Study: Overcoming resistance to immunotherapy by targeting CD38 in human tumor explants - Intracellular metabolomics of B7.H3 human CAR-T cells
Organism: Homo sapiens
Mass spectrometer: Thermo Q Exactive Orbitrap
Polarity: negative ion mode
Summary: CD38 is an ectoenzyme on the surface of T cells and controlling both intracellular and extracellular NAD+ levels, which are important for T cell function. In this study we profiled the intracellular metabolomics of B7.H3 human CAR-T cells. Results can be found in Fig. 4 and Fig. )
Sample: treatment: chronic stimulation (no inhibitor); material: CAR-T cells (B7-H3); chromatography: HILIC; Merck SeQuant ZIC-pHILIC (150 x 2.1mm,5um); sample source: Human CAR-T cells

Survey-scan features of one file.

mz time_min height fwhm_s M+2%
426.021 10.11 8.7e6 13 3
160.025 10.13 2.6e6 35 -
533.135 10.13 1.6e6 32 6
337.105 10.15 5.8e6 13 2
506.172 10.15 2.9e6 10 5
277.056 10.17 8.5e6 19 2
351.102 10.25 2.5e6 13 -
186.038 10.25 2.2e6 16 -
164.056 10.26 5.5e7 17 1
364.069 10.28 3.6e6 20 -
268.029 10.28 2.3e6 17 -
606.073 10.30 1.7e6 12 6
117.019 10.30 1.6e6 8 -
382.079 10.32 1.8e6 12 -
87.009 10.34 1.1e7 8 -
218.030 10.34 1.5e6 68 -
99.008 10.40 3.4e6 10 -
294.993 10.46 2.3e6 26 -
383.046 10.48 1.6e7 21 4
85.029 10.48 3.5e6 10 -
423.038 10.48 2.4e6 19 -
191.019 10.50 9.7e7 22 -
147.029 10.50 6.3e7 21 -
391.032 10.50 4.2e7 17 4
209.030 10.50 2.5e7 21 2
87.008 10.50 1.9e7 9 1
401.057 10.50 1.8e7 21 4
408.046 10.50 1.5e7 17 -
390.036 10.50 1.0e7 16 -
165.040 10.50 5.9e6 22 -
152.980 10.50 2.0e6 24 -
245.030 10.50 1.7e6 14 -
83.014 10.50 1.4e6 21 -
409.042 10.52 6.1e7 17 4
129.019 10.52 5.2e7 21 -
111.008 10.52 1.0e7 15 4
419.067 10.52 8.6e6 17 5
99.008 10.52 5.5e6 16 -
425.002 10.52 1.4e6 15 14
87.008 10.55 1.8e7 8 -
